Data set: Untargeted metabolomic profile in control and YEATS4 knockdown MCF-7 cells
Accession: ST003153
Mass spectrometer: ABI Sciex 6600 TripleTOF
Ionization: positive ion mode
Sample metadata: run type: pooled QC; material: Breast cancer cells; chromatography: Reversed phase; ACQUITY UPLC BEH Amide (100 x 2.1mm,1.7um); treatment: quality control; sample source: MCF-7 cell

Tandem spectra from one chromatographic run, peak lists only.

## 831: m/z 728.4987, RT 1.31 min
(669.469 4) (587.523 4) (184.080 100)

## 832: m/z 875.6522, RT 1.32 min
(857.653 8) (845.612 8) (820.581 8) (758.628 12) (732.998 8) (729.103 8) (728.568 100) (669.502 8)
(623.516 4) (623.064 4) (617.390 4) (611.187 4) (607.430 4) (587.516 8) (579.938 8) (525.175 8)
(491.445 4) (488.061 4) (475.237 8) (457.693 4) (457.270 4) (441.841 4) (388.262 8) (295.738 4)
(294.092 4) (292.727 4) (287.044 4) (286.112 4) (285.043 4) (277.730 4) (268.948 4) (265.960 8)
(260.712 4) (202.843 4) (184.083 71) (86.104 8)

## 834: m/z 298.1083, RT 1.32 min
(136.065 100) (61.012 5)

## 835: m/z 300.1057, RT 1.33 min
(137.069 6) (136.067 50) (133.088 24) (89.062 100) (87.046 3) (45.034 65)

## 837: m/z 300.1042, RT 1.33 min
(137.071 5) (136.064 48) (133.090 26) (89.062 100) (45.034 58)

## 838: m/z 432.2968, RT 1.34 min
(415.278 3) (177.118 20) (133.090 76) (89.062 100) (87.047 4) (45.034 30)

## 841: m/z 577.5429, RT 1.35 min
(577.540 100) (265.268 6) (247.255 2) (239.246 7) (237.231 1) (221.234 1) (194.935 1) (191.192 1)
(179.189 1) (177.170 1) (165.168 1) (163.154 1) (157.958 1) (153.130 1) (151.152 1) (149.142 1)
(139.148 1) (137.133 3) (135.121 2) (127.148 1) (125.132 1) (123.119 3) (121.103 3) (111.118 2)
(109.105 3) (107.092 1) (97.103 5) (95.088 5) (85.105 2) (83.087 2) (81.070 2) (71.086 3)
(69.070 1) (67.056 2) (57.073 2) (43.056 1)

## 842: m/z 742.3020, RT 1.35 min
(601.541 100) (600.531 4) (577.550 4) (184.077 39)

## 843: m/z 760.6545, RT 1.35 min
(185.082 4) (184.081 100)

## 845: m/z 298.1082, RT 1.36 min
(136.065 100) (61.011 5)

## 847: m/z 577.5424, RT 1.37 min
(577.543 100) (575.744 1) (265.259 5) (247.255 1) (239.248 6) (221.236 1) (179.179 1) (177.165 1)
(165.171 1) (163.153 1) (151.155 2) (149.139 1) (139.153 1) (137.138 1) (135.123 2) (125.137 1)
(123.122 2) (121.104 2) (113.133 1) (111.119 2) (109.103 4) (107.087 1) (99.122 2) (97.104 3)
(95.089 9) (93.073 1) (85.103 3) (83.086 6) (81.072 8) (79.060 1) (71.087 5) (69.073 3)
(67.055 1) (57.069 4)

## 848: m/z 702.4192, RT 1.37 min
(561.512 9) (184.079 100)

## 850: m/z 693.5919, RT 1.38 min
(185.083 15) (184.079 100)

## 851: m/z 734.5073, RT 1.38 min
(186.085 6) (185.083 17) (184.081 100)

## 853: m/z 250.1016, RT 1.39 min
(136.065 100) (119.039 6)

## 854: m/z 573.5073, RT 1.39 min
(573.510 100) (493.237 6) (464.737 6) (449.709 6) (427.254 6) (410.289 6) (319.276 6) (301.286 6)
(291.806 6) (287.256 6) (265.953 6) (263.253 9) (240.807 6) (237.241 6) (228.996 6) (219.219 6)
(173.956 6) (149.139 9) (137.140 6) (136.064 14) (133.106 6) (127.876 6) (123.123 9) (121.106 9)
(113.103 6) (109.102 9) (107.090 6) (97.102 12) (95.086 12) (93.070 6) (83.087 6) (81.072 9)
(69.071 6) (67.058 6) (63.064 6) (59.890 6)

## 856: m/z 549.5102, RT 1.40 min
(549.511 100) (339.280 1) (265.259 4) (247.250 2) (239.246 8) (237.228 6) (221.234 1) (219.226 1)
(211.216 5) (165.171 1) (153.133 1) (151.160 1) (149.140 1) (137.138 3) (135.121 6) (127.148 1)
(125.132 2) (123.118 5) (121.104 4) (113.134 1) (111.124 2) (109.103 7) (107.089 1) (99.122 1)
(97.102 8) (95.088 12) (93.074 1) (85.104 6) (83.088 9) (81.073 7) (71.085 8) (69.070 8)
(67.054 5) (57.071 6) (55.054 1) (43.056 1)

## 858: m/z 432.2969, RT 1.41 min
(415.266 7) (371.247 5) (327.222 5) (309.207 5) (304.850 5) (283.744 5) (221.155 7) (177.118 12)
(133.090 79) (89.063 100) (87.047 7) (45.035 17)

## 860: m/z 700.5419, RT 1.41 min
(693.693 13) (641.451 86) (567.967 13) (559.499 19) (517.447 13) (507.372 13) (495.468 13) (483.358 6)
(479.184 6) (476.336 6) (464.204 6) (417.313 13) (394.442 6) (391.227 6) (378.271 6) (373.419 6)
(368.104 6) (353.722 6) (352.072 13) (337.290 13) (293.285 6) (285.277 6) (245.250 13) (240.800 6)
(228.114 6) (225.278 6) (224.244 6) (222.851 6) (219.998 6) (184.077 100) (177.118 6) (171.890 6)
(146.979 19) (141.860 6) (141.096 6) (86.100 13)

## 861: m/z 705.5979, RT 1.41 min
(185.083 10) (184.081 100)

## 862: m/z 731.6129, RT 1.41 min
(185.082 10) (184.081 100)

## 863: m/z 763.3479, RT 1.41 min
(731.578 100) (622.522 6) (186.083 5) (185.082 11) (184.081 52)

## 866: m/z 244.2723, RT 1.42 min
(224.926 10) (204.233 5) (195.075 5) (182.893 5) (178.144 10) (167.137 10) (158.977 5) (142.834 5)
(137.168 5) (135.900 5) (135.085 10) (133.105 5) (132.150 5) (131.050 5) (130.067 67) (126.864 5)
(124.926 5) (123.849 5) (123.076 5) (119.010 5) (117.059 5) (116.067 5) (114.970 5) (114.099 5)
(103.055 10) (95.088 15) (88.069 10) (85.105 20) (81.077 10) (74.022 10) (71.087 100) (62.061 60)
(57.071 98) (44.050 40) (43.055 55) (41.039 20)

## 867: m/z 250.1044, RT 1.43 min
(136.065 100)

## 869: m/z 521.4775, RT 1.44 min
(521.477 100) (237.228 7) (219.221 5) (211.212 11) (211.032 3) (195.033 3) (194.108 3) (191.198 3)
(183.184 7) (178.120 3) (149.135 3) (137.135 9) (135.123 13) (134.095 3) (133.093 5) (132.083 3)
(123.117 7) (121.104 15) (116.151 3) (111.118 5) (109.102 11) (107.089 3) (99.123 3) (97.106 12)
(95.086 28) (90.062 5) (89.059 3) (88.005 3) (85.103 7) (83.086 9) (81.073 14) (79.010 3)
(71.085 19) (69.073 9) (67.054 9) (57.073 9)

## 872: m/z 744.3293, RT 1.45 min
(603.562 9) (184.081 100)

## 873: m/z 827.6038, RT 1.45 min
(827.594 10) (744.590 100) (603.551 12) (184.077 47)

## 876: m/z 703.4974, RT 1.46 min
(562.518 11) (185.080 14) (184.079 100)

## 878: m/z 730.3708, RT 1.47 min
(184.081 100)

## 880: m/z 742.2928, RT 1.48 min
(601.541 100) (184.079 32)
